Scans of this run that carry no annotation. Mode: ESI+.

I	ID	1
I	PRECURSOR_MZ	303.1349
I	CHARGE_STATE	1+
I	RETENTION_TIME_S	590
|M/Z|height|
|---|---|
|303.1350|999|
|157.0626|602|
|158.0660|30|
|156.0504|24|
|91.0544|19|

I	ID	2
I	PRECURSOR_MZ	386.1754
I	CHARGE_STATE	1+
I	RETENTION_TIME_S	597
|M/Z|height|
|---|---|
|386.1757|999|
|238.1229|226|
|314.0808|150|
|175.0393|94|
|172.9433|57|
|342.1136|50|
|341.1319|47|
|161.0601|39|
|190.9531|33|
|139.0395|30|
|269.0793|28|
|323.1203|26|
|267.1753|24|
|210.1283|22|

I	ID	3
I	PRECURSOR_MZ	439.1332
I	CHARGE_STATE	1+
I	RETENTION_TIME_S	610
|M/Z|height|
|---|---|
|339.0845|999|
|383.1130|376|
|254.0186|349|
|311.0546|215|
|439.1340|181|
|238.9953|153|
|255.0258|129|
|340.0876|94|
|293.0440|43|
|384.1162|35|
|291.0652|32|

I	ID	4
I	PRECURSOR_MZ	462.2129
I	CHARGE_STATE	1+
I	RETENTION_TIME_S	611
|M/Z|height|
|---|---|
|233.0448|999|
|231.0291|912|
|317.1019|269|
|227.0705|180|
|299.0911|148|
|228.0742|95|
|234.0489|67|
|232.0333|61|
|85.0652|54|
|318.1060|36|
|218.0213|35|
|67.0548|35|

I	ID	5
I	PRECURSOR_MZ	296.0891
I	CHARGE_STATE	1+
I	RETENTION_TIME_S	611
|M/Z|height|
|---|---|
|280.0629|999|
|296.0891|717|
|279.0560|357|
|281.0657|187|
|252.0683|43|

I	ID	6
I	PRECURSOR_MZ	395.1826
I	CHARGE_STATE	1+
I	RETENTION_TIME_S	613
|M/Z|height|
|---|---|
|395.1834|999|
|103.0616|123|
|268.1072|56|
|204.0408|47|
|254.7807|44|
|147.0438|42|
|253.0858|41|
|269.1070|41|
|223.8843|38|

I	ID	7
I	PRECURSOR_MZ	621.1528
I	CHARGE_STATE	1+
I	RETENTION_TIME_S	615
|M/Z|height|
|---|---|
|329.0783|999|
|315.0622|707|
|330.0810|137|
|316.0645|59|

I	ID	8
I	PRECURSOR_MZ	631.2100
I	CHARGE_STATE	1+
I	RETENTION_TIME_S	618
|M/Z|height|
|---|---|
|307.0963|999|
|308.0995|346|
|254.0187|270|
|255.0226|173|
|238.9957|80|
|330.0823|65|
|329.0788|58|
|256.0265|51|
|239.9986|40|

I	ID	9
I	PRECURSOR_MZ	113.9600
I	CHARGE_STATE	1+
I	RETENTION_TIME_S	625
|M/Z|height|
|---|---|
|71.0294|999|
|72.9374|206|
|80.0345|175|
|91.0010|167|
|90.0009|133|
|90.9478|89|
|96.0810|80|
|99.0061|61|
|55.9350|59|
|62.0242|51|
|100.0059|45|
|72.0811|40|
|71.9297|38|
|100.0245|38|

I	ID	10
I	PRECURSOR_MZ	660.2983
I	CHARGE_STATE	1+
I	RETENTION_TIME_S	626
|M/Z|height|
|---|---|
|354.0401|999|
|310.0133|225|
|372.0518|150|
|355.0450|135|
|266.9954|82|
|311.0182|73|
|268.0025|62|
|221.9980|49|

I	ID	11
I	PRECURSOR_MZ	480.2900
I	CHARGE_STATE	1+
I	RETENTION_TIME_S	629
|M/Z|height|
|---|---|
|151.0756|999|
|62.0605|449|
|355.1909|409|
|340.1675|319|
|165.0914|175|
|177.0912|163|
|147.0806|97|
|356.1947|66|
|191.1072|53|
|341.1704|51|
|217.1230|49|
|163.0747|48|
|152.0786|48|
|137.0601|44|

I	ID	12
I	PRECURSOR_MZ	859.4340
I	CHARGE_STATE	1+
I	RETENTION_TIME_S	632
|M/Z|height|
|---|---|
|441.2293|999|
|216.0759|190|
|442.2339|109|

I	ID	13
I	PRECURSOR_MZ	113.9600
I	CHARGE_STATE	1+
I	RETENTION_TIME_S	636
|M/Z|height|
|---|---|
|71.0295|999|
|72.9375|248|
|91.0010|240|
|90.0008|194|
|80.0346|174|
|90.9479|114|
|99.0060|111|
|96.0810|82|
|55.9350|66|
|100.0060|64|
|71.9296|51|
|62.0243|46|

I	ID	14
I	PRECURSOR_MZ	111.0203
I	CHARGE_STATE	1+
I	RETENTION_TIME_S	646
|M/Z|height|
|---|---|
|88.0044|999|
|97.0097|509|
|89.0021|250|
|87.0042|157|
|98.0073|131|
|56.9653|109|
|79.0181|98|
|60.0449|47|

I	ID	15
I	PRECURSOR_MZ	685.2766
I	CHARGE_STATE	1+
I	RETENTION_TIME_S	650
|M/Z|height|
|---|---|
|351.1573|999|
|186.0654|152|
|352.1603|122|
|357.1095|35|

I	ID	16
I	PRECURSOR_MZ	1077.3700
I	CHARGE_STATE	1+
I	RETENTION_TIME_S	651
|M/Z|height|
|---|---|
|409.1264|999|
|357.1104|771|
|83.0494|598|
|227.0707|116|
|410.1299|114|
|349.1055|94|
|327.1228|88|
|358.1132|75|

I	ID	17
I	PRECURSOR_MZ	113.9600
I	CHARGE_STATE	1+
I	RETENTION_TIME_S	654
|M/Z|height|
|---|---|
|71.0295|999|
|91.0010|236|
|72.9375|207|
|80.0346|188|
|90.0009|153|
|90.9479|104|
|96.0810|101|
|99.0060|72|
|62.0242|61|
|55.9349|59|
|71.9296|55|
|100.0059|45|
|100.0240|40|
|81.9958|36|

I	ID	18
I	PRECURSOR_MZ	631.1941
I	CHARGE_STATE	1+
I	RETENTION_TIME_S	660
|M/Z|height|
|---|---|
|337.0684|999|
|317.1149|872|
|318.1185|101|
|338.0717|92|

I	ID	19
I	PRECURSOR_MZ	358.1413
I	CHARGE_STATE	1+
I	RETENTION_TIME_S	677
|M/Z|height|
|---|---|
|317.1148|999|
|311.1997|217|
|312.2030|129|
|318.1190|92|
|335.0875|85|
|317.0784|64|

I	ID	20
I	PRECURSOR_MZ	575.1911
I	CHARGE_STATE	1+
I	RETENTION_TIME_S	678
|M/Z|height|
|---|---|
|575.1900|999|
|299.0887|758|
|490.1246|272|
|251.1797|231|
|186.0290|215|
|313.2745|160|
|109.1009|37|
|69.9824|37|
|343.1278|36|
|166.1865|32|
|50.0440|26|

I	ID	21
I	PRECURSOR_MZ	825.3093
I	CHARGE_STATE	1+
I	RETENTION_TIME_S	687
|M/Z|height|
|---|---|
|411.1419|999|
|245.0809|493|
|227.0705|265|
|57.0704|201|
|437.1573|180|
|351.1207|149|
|412.1453|125|
|163.0391|121|
|251.0679|95|
|377.1363|86|
|329.1385|86|
|299.0909|77|
|269.0807|75|
|246.0843|41|

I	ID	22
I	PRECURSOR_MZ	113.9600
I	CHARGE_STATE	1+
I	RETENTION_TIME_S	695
|M/Z|height|
|---|---|
|71.0294|999|
|72.9375|271|
|91.0010|243|
|80.0346|181|
|90.0009|181|
|99.0062|124|
|90.9480|89|
|100.0060|82|
|96.0810|70|
|62.0243|63|
|71.9296|58|
|55.9350|56|
|100.0245|48|

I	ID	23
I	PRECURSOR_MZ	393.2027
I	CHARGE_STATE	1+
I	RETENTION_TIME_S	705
|M/Z|height|
|---|---|
|251.0704|999|
|269.0808|503|
|84.9599|360|
|375.2242|160|
|252.0735|131|
|357.2092|83|
|102.9703|44|
|123.1173|41|
|270.0851|41|
|81.0702|33|
|149.0237|31|
|225.1651|30|
|69.0703|30|

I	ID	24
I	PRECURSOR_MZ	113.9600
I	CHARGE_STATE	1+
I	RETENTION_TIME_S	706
|M/Z|height|
|---|---|
|71.0295|999|
|72.9375|272|
|90.0008|242|
|91.0009|236|
|80.0346|230|
|90.9478|129|
|99.0061|98|
|100.0060|88|
|71.9297|75|
|55.9349|63|
|96.0809|51|
|113.9638|50|
|100.0245|38|

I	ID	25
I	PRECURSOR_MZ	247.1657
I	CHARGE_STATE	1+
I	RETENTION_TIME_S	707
|M/Z|height|
|---|---|
|124.0871|999|
|174.1167|93|
|183.1223|82|
|56.9653|66|
|97.9915|65|
|165.1120|54|
|195.1310|46|
|186.1268|43|
|237.9086|42|
|116.0019|41|

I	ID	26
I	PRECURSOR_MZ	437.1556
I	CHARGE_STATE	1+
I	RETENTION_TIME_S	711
|M/Z|height|
|---|---|
|335.0915|999|
|350.1156|541|
|405.1340|210|
|307.0598|194|
|437.1577|162|
|363.1235|150|
|349.1079|119|
|336.0947|96|
|258.1260|73|
|403.1567|54|
|243.1026|47|
|351.1209|42|
|377.1412|41|
|406.1397|40|

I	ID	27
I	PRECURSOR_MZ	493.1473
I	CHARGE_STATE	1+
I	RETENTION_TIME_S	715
|M/Z|height|
|---|---|
|325.1047|999|
|357.1317|623|
|159.0051|122|
|326.1075|101|
|358.1347|43|

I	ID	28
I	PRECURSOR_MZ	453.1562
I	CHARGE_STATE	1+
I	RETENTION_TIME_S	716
|M/Z|height|
|---|---|
|285.1120|999|
|137.0236|310|
|317.1387|269|
|286.1155|92|
|337.2526|42|

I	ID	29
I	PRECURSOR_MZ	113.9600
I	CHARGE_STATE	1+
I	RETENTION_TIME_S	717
|M/Z|height|
|---|---|
|71.0295|999|
|72.9375|282|
|91.0010|256|
|80.0346|216|
|90.0009|192|
|90.9478|121|
|99.0063|96|
|71.9296|93|
|55.9349|82|
|100.0063|59|
|100.0244|40|
|113.9639|37|
|96.0808|33|

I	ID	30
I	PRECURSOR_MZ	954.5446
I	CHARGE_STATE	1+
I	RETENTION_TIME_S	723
|M/Z|height|
|---|---|
|564.3624|999|
|565.3656|158|
|142.0476|109|
|477.3300|74|
|431.3249|57|

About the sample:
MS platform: Q-Exactive plus
Study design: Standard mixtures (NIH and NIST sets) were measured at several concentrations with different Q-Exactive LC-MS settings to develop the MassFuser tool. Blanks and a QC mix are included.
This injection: material: NIH standard mixture; run type: standard; method: MS1 resolution 17K, TOP4; dose: concentration level 1
Title: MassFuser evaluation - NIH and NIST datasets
